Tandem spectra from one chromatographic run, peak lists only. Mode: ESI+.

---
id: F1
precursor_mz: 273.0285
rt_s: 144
mass: [108.0448, 92.0484, 156.0106, 157.0163, 109.0478, 116.0269, 110.0581, 96.0477, 80.0476, 93.0524]
int: [1000, 383, 336, 107, 90, 83, 82, 65, 63, 62]

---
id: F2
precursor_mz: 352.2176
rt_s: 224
mass: [352.2173, 333.2092, 195.1394, 99.0461, 350.1956, 331.0852, 119.0844, 143.0847, 211.0230, 149.1009]
int: [1000, 424, 267, 224, 224, 218, 212, 212, 212, 200]

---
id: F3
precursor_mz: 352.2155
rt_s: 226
mass: [352.2177, 333.2050, 337.1544, 154.1227, 137.0901, 186.0889, 161.0571, 209.1172, 99.0410, 188.0882]
int: [1000, 580, 265, 259, 235, 222, 216, 210, 204, 204]

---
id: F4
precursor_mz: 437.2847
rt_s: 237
mass: [437.2870, 435.2694, 435.2411, 210.1562, 321.1678, 224.1077, 319.1608, 137.0645, 343.1510, 215.1247]
int: [1000, 246, 214, 115, 111, 94, 90, 82, 74, 73]

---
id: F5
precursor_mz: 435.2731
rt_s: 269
mass: [435.2723, 417.2613, 433.2527, 249.1480, 333.2057, 213.1128, 260.2070, 151.0723, 220.0981, 309.1089]
int: [1000, 103, 93, 90, 75, 72, 72, 58, 58, 54]

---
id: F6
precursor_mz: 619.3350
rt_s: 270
mass: [540.0049, 558.0188, 477.9873, 393.9710, 247.1716, 617.3223, 415.9672, 413.9761, 265.1030, 332.9540]
int: [1000, 490, 328, 226, 215, 211, 208, 196, 189, 189]

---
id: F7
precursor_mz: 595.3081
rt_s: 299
mass: [595.3101, 209.0802, 593.3325, 407.2060, 163.0779, 135.0797, 249.1106, 375.2165, 409.2156, 435.2056]
int: [1000, 315, 172, 149, 136, 103, 101, 97, 95, 95]

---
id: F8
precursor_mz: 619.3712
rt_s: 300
mass: [540.0048, 227.1275, 477.9907, 189.1129, 475.9912, 167.0693, 413.9825, 617.3334, 457.9957, 393.9716]
int: [1000, 425, 283, 249, 245, 238, 238, 234, 215, 195]

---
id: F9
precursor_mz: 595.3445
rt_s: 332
mass: [595.3439, 341.1657, 407.2418, 443.3142, 209.1140, 593.3383, 414.2669, 228.1314, 435.2439, 197.1025]
int: [1000, 179, 179, 132, 126, 126, 115, 104, 104, 102]

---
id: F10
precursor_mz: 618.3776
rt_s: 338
mass: [540.0124, 331.9530, 393.9781, 227.1265, 477.9887, 369.2249, 241.1414, 109.1000, 415.2370, 125.0960]
int: [1000, 794, 773, 763, 763, 701, 691, 680, 649, 608]

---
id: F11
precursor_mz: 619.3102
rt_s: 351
mass: [619.3105, 540.0043, 475.9922, 455.9890, 477.9897, 558.0284, 617.2944, 393.9643, 415.9803, 227.1295]
int: [1000, 426, 297, 277, 265, 257, 222, 207, 184, 157]

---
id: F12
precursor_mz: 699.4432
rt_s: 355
mass: [699.4437, 605.4232, 697.4302, 227.1254, 125.0995, 151.1111, 143.1049, 351.2580, 184.0729, 696.4305]
int: [1000, 95, 87, 85, 68, 67, 60, 57, 54, 51]

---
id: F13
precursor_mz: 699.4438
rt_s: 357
mass: [699.4421, 697.4224, 697.3805, 227.1298, 165.0874, 251.1254, 159.1175, 605.4226, 401.2342, 293.2090]
int: [1000, 203, 140, 114, 96, 92, 90, 85, 84, 80]

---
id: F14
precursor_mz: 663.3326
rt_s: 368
mass: [663.3339, 189.1130, 223.1337, 397.2250, 661.4186, 213.1051, 179.1089, 661.3682, 163.0738, 171.1033]
int: [1000, 143, 123, 118, 118, 115, 105, 105, 103, 100]

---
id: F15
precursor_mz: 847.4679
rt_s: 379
mass: [847.4648, 591.2303, 845.5491, 245.1344, 385.2381, 845.4858, 686.4191, 660.3749, 315.2839, 191.0686]
int: [1000, 109, 83, 82, 74, 74, 64, 61, 60, 58]

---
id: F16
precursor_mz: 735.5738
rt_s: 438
mass: [379.2816, 733.4541, 380.2879, 437.2129, 377.3140, 205.1256, 349.2712, 381.2563, 379.2179, 376.3207]
int: [1000, 486, 224, 138, 129, 121, 119, 117, 114, 112]

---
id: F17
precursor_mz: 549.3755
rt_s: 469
mass: [549.3776, 235.0949, 547.4123, 179.0850, 259.1323, 91.0546, 492.3111, 159.1228, 177.0070, 234.1172]
int: [1000, 185, 185, 138, 135, 107, 102, 99, 99, 99]

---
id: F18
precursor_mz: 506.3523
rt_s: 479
mass: [506.3500, 504.2498, 260.9976, 121.0976, 161.0949, 111.0950, 279.1587, 458.3841, 133.0890, 445.3378]
int: [1000, 231, 197, 192, 192, 187, 182, 182, 177, 177]

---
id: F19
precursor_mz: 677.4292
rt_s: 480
mass: [677.4222, 213.1113, 491.3351, 495.2625, 175.0965, 227.1292, 675.4532, 383.2110, 195.0631, 483.3654]
int: [1000, 973, 623, 609, 582, 582, 582, 466, 452, 418]

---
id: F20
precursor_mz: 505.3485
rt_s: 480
mass: [505.3480, 89.0587, 503.3566, 133.0996, 231.1014, 95.0861, 283.2829, 244.1562, 107.0829, 217.1445]
int: [1000, 48, 42, 40, 35, 29, 28, 27, 27, 26]

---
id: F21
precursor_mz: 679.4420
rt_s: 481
mass: [679.4373, 677.4670, 491.3324, 505.3502, 495.2636, 677.4265, 552.3358, 227.1291, 107.0844, 197.0778]
int: [1000, 197, 147, 137, 130, 129, 111, 98, 88, 84]

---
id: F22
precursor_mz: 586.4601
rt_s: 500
mass: [167.1063, 315.1558, 333.1733, 307.1901, 150.1033, 191.1039, 195.1019, 121.0981, 331.1474, 554.8544]
int: [1000, 940, 881, 738, 702, 690, 690, 667, 631, 583]

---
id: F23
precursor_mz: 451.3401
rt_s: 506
mass: [451.3394, 223.0952, 95.0869, 275.1606, 405.2962, 245.1376, 107.0788, 175.1174, 239.0984, 109.0642]
int: [1000, 137, 132, 120, 105, 93, 88, 86, 83, 81]

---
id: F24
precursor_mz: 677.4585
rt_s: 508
mass: [677.4587, 421.2180, 675.4758, 505.3536, 674.4654, 125.0968, 495.2665, 489.3537, 211.0927, 227.1275]
int: [1000, 246, 231, 170, 167, 152, 145, 133, 104, 100]

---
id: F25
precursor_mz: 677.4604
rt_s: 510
mass: [677.4597, 675.4678, 227.1982, 674.4722, 239.0874, 551.3287, 673.4949, 317.1747, 362.2350, 489.3545]
int: [1000, 361, 322, 307, 205, 184, 184, 179, 171, 164]

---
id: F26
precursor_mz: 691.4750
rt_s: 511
mass: [691.4771, 689.4614, 689.4913, 435.2315, 503.3688, 505.3561, 123.1140, 433.2233, 657.4395, 506.3440]
int: [1000, 364, 313, 180, 172, 163, 130, 121, 121, 94]

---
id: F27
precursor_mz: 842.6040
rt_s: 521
mass: [175.1343, 233.1734, 117.0912, 115.0753, 313.2005, 207.1368, 136.1262, 371.2065, 99.0804, 559.5148]
int: [1000, 897, 766, 486, 389, 297, 286, 286, 280, 280]

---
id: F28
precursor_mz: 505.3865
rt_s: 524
mass: [505.3859, 503.2766, 139.1120, 152.0135, 95.0507, 111.0779, 167.1049, 93.0703, 224.0926, 298.3432]
int: [1000, 62, 40, 39, 38, 38, 36, 35, 35, 34]

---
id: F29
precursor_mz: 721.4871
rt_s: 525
mass: [721.4841, 719.4966, 465.2473, 533.3784, 534.3857, 239.1269, 125.0953, 505.3495, 411.3638, 718.5048]
int: [1000, 289, 187, 165, 118, 114, 85, 84, 75, 73]

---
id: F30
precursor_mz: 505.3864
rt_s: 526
mass: [505.3852, 109.0622, 123.0833, 95.0869, 126.0661, 81.0712, 97.0505, 97.0682, 458.2792, 182.9968]
int: [1000, 82, 82, 74, 69, 67, 65, 65, 64, 62]

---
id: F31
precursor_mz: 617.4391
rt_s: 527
mass: [617.4397, 333.1704, 615.4159, 363.2139, 411.3430, 263.1286, 285.1329, 261.1528, 175.1084, 221.0822]
int: [1000, 216, 120, 109, 48, 41, 41, 37, 37, 37]

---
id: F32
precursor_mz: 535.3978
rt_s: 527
mass: [535.3970, 282.2789, 299.3049, 281.2961, 283.2800, 143.0932, 532.3802, 377.3056, 310.3094, 533.3768]
int: [1000, 337, 134, 103, 75, 61, 59, 57, 48, 48]

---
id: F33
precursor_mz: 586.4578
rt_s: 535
mass: [411.3623, 412.3674, 329.2094, 319.1914, 413.3723, 301.1395, 209.1180, 331.1873, 313.2793, 193.1918]
int: [1000, 272, 146, 79, 76, 71, 67, 62, 61, 60]

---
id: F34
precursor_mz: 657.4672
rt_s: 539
mass: [401.2289, 657.4694, 411.3635, 402.2345, 412.3655, 291.1611, 403.2419, 345.2032, 315.1552, 93.0720]
int: [1000, 512, 456, 245, 222, 106, 103, 96, 93, 76]

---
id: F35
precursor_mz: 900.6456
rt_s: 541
mass: [233.1743, 897.6451, 117.0918, 175.1336, 898.6585, 900.6497, 615.4232, 176.1326, 291.2150, 313.1960]
int: [1000, 600, 563, 563, 548, 526, 430, 422, 422, 422]

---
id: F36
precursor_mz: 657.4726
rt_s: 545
mass: [401.2304, 657.4747, 345.2425, 403.2437, 402.2311, 655.4818, 347.2188, 589.4815, 346.2387, 227.1302]
int: [1000, 595, 511, 377, 323, 323, 272, 239, 183, 176]

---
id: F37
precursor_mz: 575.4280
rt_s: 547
mass: [575.4272, 261.1484, 573.4478, 397.3793, 291.1965, 262.1532, 263.1613, 431.3752, 130.0159, 283.1622]
int: [1000, 385, 227, 187, 131, 126, 112, 107, 104, 104]

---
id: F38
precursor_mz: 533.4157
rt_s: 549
mass: [533.4152, 121.1031, 530.4297, 531.3652, 375.3344, 184.9816, 531.4025, 363.1013, 259.1952, 192.1100]
int: [1000, 52, 47, 43, 42, 41, 36, 35, 34, 33]

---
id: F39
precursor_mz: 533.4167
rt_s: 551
mass: [533.4182, 531.4163, 149.0983, 371.2887, 97.0700, 239.1443, 279.1319, 306.2057, 262.2215, 293.1068]
int: [1000, 106, 104, 79, 62, 62, 60, 60, 58, 58]

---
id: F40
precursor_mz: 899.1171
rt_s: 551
mass: [87.0423, 117.0901, 203.1289, 261.1725, 895.6510, 175.1307, 896.6464, 199.1684, 233.1731, 707.4609]
int: [1000, 592, 419, 405, 401, 371, 285, 255, 229, 225]

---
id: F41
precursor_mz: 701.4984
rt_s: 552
mass: [701.5005, 417.2243, 347.2199, 699.4792, 418.2244, 241.2163, 363.2184, 245.1529, 699.4125, 309.2806]
int: [1000, 996, 316, 305, 294, 215, 186, 175, 175, 161]

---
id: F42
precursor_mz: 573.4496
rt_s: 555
mass: [261.1463, 573.4453, 289.1760, 275.1623, 262.1471, 418.3436, 276.1621, 291.1921, 273.1438, 430.3205]
int: [1000, 505, 374, 134, 117, 71, 58, 55, 53, 50]

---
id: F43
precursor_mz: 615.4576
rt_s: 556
mass: [317.1728, 615.4554, 318.1737, 307.1879, 301.1437, 319.1797, 613.4464, 145.1011, 343.2514, 612.9088]
int: [1000, 382, 121, 94, 84, 80, 66, 61, 61, 61]

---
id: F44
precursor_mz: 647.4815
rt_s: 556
mass: [645.4714, 647.4785, 363.2144, 333.1676, 347.2151, 389.2316, 364.2182, 335.1853, 195.1030, 334.1755]
int: [1000, 409, 326, 270, 171, 114, 93, 88, 75, 74]

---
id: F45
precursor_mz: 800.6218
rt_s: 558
mass: [255.2315, 256.2347, 800.6135, 485.2879, 798.5922, 121.0657, 797.5528, 117.0907, 247.2031, 517.3209]
int: [1000, 162, 129, 86, 85, 78, 62, 46, 45, 44]

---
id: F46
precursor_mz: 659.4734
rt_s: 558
mass: [347.2190, 345.2043, 333.1694, 657.4771, 656.4855, 345.2405, 546.3765, 346.2067, 319.1927, 375.2126]
int: [1000, 853, 583, 441, 403, 398, 384, 374, 360, 336]

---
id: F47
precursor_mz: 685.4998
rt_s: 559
mass: [401.2304, 685.5016, 402.2333, 431.2760, 683.4859, 317.1724, 399.2100, 347.2180, 359.0283, 249.1080]
int: [1000, 480, 383, 133, 120, 99, 89, 78, 68, 68]

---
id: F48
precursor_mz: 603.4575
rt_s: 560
mass: [347.2188, 319.1853, 603.4586, 348.2226, 601.4417, 533.4239]
int: [1000, 237, 208, 189, 120, 43]

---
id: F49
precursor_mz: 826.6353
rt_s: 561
mass: [281.2462, 282.2503, 826.6240, 345.2172, 223.0977, 153.0906, 261.1476, 99.0459, 179.1062, 233.1695]
int: [1000, 206, 206, 175, 137, 135, 135, 132, 126, 123]

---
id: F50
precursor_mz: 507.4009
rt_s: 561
mass: [507.3966, 287.1792, 177.0912, 123.0441, 461.3578, 173.0964, 209.1148, 91.0467, 124.0880, 235.0932]
int: [1000, 143, 133, 116, 116, 93, 93, 90, 90, 90]

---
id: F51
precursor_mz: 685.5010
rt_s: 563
mass: [401.2294, 685.4981, 402.2323, 683.4891, 361.2387, 375.2492]
int: [1000, 517, 238, 71, 49, 42]

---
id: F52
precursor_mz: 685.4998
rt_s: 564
mass: [401.2288, 685.5037, 402.2374, 317.1703, 429.2604, 361.2366, 431.2721, 249.1142, 403.2399, 167.1080]
int: [1000, 430, 224, 204, 156, 126, 124, 107, 107, 103]

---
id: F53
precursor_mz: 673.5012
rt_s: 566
mass: [673.5028, 361.2021, 671.5235, 389.2275, 361.2353, 671.4828, 345.2011, 283.2655, 390.2399, 333.1656]
int: [1000, 224, 200, 176, 169, 144, 115, 110, 107, 93]

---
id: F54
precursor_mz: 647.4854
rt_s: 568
mass: [647.4884, 361.2353, 645.4959, 645.4670, 362.2412, 361.2005, 333.2046, 363.2112, 362.1981, 293.1729]
int: [1000, 837, 405, 398, 384, 244, 228, 179, 142, 128]

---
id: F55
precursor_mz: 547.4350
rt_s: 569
mass: [263.1620, 547.4338, 264.1654]
int: [1000, 164, 148]

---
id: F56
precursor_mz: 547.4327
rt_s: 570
mass: [263.1622, 547.4326, 264.1660]
int: [1000, 174, 170]

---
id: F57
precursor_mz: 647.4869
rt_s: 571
mass: [647.4854, 361.2355, 645.4850, 363.2137, 361.1951, 608.4214, 233.0783, 249.1432, 117.0565, 329.1530]
int: [1000, 464, 214, 149, 79, 76, 67, 67, 64, 61]

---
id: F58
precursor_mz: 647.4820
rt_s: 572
mass: [647.4857, 361.2348, 645.5001, 363.2118, 364.2157, 318.1847, 281.2509, 362.2367, 151.1454, 347.2239]
int: [1000, 655, 522, 327, 172, 159, 157, 149, 143, 138]

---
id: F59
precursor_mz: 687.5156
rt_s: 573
mass: [687.5157, 403.2456, 685.4332, 685.5044, 347.2215, 375.2155, 345.2032, 401.2305, 404.2538, 317.1832]
int: [1000, 867, 792, 670, 627, 580, 500, 441, 410, 388]

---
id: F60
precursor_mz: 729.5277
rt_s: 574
mass: [729.5244, 269.2476, 417.2222, 727.5167, 727.5569, 447.2719, 445.2857, 445.2580, 403.2446, 361.2343]
int: [1000, 340, 288, 237, 215, 197, 173, 167, 151, 145]

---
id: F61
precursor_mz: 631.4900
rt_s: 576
mass: [319.1881, 347.2199, 631.4884, 629.4767, 320.1909, 283.2673, 345.2025, 307.1888, 629.3888, 375.2471]
int: [1000, 222, 202, 191, 169, 161, 149, 110, 92, 90]

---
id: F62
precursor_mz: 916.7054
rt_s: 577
mass: [283.2643, 284.2651, 916.7058, 914.6591, 913.6805, 291.2344, 292.2350, 247.2061, 631.4254, 351.1824]
int: [1000, 250, 204, 129, 113, 101, 93, 91, 71, 69]

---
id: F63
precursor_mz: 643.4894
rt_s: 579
mass: [317.1733, 643.4921, 318.1787, 363.2164, 361.2380, 347.2192, 333.2015, 641.4338, 329.1570, 641.4773]
int: [1000, 438, 430, 298, 239, 194, 185, 185, 164, 159]

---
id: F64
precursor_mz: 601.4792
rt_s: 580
mass: [263.1624, 261.1484, 601.4794, 345.2064, 264.1670, 347.2171, 262.1522, 97.0645, 151.0790, 343.2263]
int: [1000, 646, 214, 143, 137, 94, 72, 62, 61, 57]

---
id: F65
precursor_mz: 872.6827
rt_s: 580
mass: [283.2630, 284.2661, 872.6758, 291.2305, 870.6166, 869.6341, 87.0461, 247.2078, 301.1886, 545.4129]
int: [1000, 263, 244, 120, 109, 92, 87, 76, 58, 56]

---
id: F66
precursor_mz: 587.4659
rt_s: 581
mass: [331.2263, 587.4644, 332.2314, 261.1450, 233.1158, 291.1918, 149.0966, 277.1783, 332.1852, 259.1288]
int: [1000, 340, 266, 185, 85, 76, 74, 62, 61, 59]

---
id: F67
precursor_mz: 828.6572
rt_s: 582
mass: [283.2639, 284.2666, 828.6520, 291.2332, 247.2077, 825.6031, 335.2574, 183.0998, 826.6160]
int: [1000, 270, 156, 79, 78, 61, 53, 41, 41]

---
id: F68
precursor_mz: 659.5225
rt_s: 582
mass: [347.2211, 659.5239, 317.1733, 361.2387, 348.2224, 309.2795, 657.5142, 345.2058, 310.2848, 403.2414]
int: [1000, 388, 265, 250, 201, 169, 143, 134, 95, 93]

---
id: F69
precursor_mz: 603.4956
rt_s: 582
mass: [261.1470, 263.1634, 601.4826, 275.1631, 289.1777, 347.2202, 276.1617, 262.1504, 535.4400, 264.1655]
int: [1000, 375, 318, 265, 154, 99, 83, 57, 53, 45]

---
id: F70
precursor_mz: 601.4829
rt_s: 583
mass: [261.1469, 263.1632, 275.1627, 601.4830, 289.1827, 347.2233, 599.4216, 264.1633, 262.1479, 290.1737]
int: [1000, 319, 296, 273, 147, 137, 107, 102, 100, 100]

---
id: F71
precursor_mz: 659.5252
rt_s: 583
mass: [347.2222, 361.2386, 659.5276, 348.2254, 657.5095, 317.1754, 318.1805, 347.1878, 249.1523, 363.2299]
int: [1000, 602, 449, 256, 188, 170, 143, 123, 104, 104]

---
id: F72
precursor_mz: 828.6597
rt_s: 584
mass: [283.2653, 284.2691, 828.6576, 489.3214, 487.3000, 825.6155, 826.5836, 247.2115, 147.0830, 284.0292]
int: [1000, 243, 198, 90, 89, 77, 73, 70, 66, 65]

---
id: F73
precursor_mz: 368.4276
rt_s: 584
mass: [368.4282, 80.9479, 207.1052, 124.0734, 237.1236, 324.3346, 184.0687, 123.0428, 209.0775, 181.0874]
int: [1000, 62, 59, 54, 54, 54, 51, 47, 47, 42]

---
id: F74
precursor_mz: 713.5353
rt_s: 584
mass: [401.2319, 713.5350, 402.2339, 431.2795, 429.2608, 403.2535, 399.2113, 400.2227, 309.2780, 337.1621]
int: [1000, 382, 233, 221, 100, 78, 73, 73, 64, 62]

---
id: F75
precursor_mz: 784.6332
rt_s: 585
mass: [283.2651, 284.2681, 784.6271, 247.2088, 291.2279, 285.2690, 99.0822, 117.0901, 429.2744, 417.2331]
int: [1000, 268, 179, 69, 64, 63, 61, 56, 56, 54]

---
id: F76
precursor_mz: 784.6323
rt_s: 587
mass: [283.2650, 782.8594, 291.2354, 284.2684, 447.2773, 107.0848, 285.2718, 499.3571, 501.3730, 561.4507]
int: [1000, 229, 196, 170, 114, 106, 90, 90, 90, 90]

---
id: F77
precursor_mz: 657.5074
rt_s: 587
mass: [317.1731, 657.5092, 347.2182, 318.1781, 361.2372, 587.4672, 655.5027, 315.1562, 373.2364, 255.2317]
int: [1000, 431, 267, 265, 198, 155, 155, 111, 103, 92]

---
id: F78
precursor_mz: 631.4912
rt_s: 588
mass: [347.2197, 631.4910, 255.2335, 348.2236, 233.0750, 349.2305, 629.5035, 345.2373, 319.1862, 135.1201]
int: [1000, 239, 171, 165, 75, 68, 50, 48, 47, 46]

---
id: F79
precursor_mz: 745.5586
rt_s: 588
mass: [745.5606, 743.5486, 742.5506, 284.2658, 431.2769, 403.2482, 283.2695, 401.2279, 432.2785, 429.2627]
int: [1000, 189, 107, 97, 93, 87, 85, 84, 72, 71]

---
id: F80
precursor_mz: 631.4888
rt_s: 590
mass: [347.2196, 348.2242, 631.4871, 209.0786, 345.2042, 345.2395, 319.1852, 629.4881, 255.2299, 412.3581]
int: [1000, 203, 141, 107, 74, 60, 60, 56, 55, 52]

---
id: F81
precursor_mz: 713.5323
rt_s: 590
mass: [401.2300, 713.5297, 402.2320, 431.2764, 711.5093, 151.1073, 429.2586, 205.1198]
int: [1000, 423, 168, 152, 50, 45, 43, 42]

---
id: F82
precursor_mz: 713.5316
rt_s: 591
mass: [401.2299, 713.5325, 431.2784, 402.2318, 587.4574, 432.2840, 711.5127, 427.2879, 403.2381, 404.2424]
int: [1000, 375, 214, 194, 91, 83, 78, 67, 65, 58]

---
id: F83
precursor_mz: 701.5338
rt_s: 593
mass: [701.5319, 361.2355, 699.5576, 699.5139, 401.2303, 87.0473, 361.1991, 362.2092, 359.2179, 115.0774]
int: [1000, 285, 145, 122, 116, 114, 112, 101, 95, 87]

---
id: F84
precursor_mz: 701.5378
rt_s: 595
mass: [701.5376, 699.5313, 361.2392, 361.1978, 117.0899, 359.2188, 389.2335, 390.2326, 429.2886, 415.2375]
int: [1000, 265, 260, 242, 219, 209, 206, 176, 173, 163]

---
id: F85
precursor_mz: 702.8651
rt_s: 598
mass: [226.9530, 158.9645, 90.9758, 362.9285, 685.3816, 294.9460, 278.8961, 362.8521, 430.9113, 227.9618]
int: [1000, 348, 102, 97, 84, 81, 80, 77, 68, 63]

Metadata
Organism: Homo sapiens
MS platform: maXis
Side: Left
Material: face skin swab
Clinical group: transplant recipients, chronic illness
Extract: methanol 100%
Time: clinic visit
Method: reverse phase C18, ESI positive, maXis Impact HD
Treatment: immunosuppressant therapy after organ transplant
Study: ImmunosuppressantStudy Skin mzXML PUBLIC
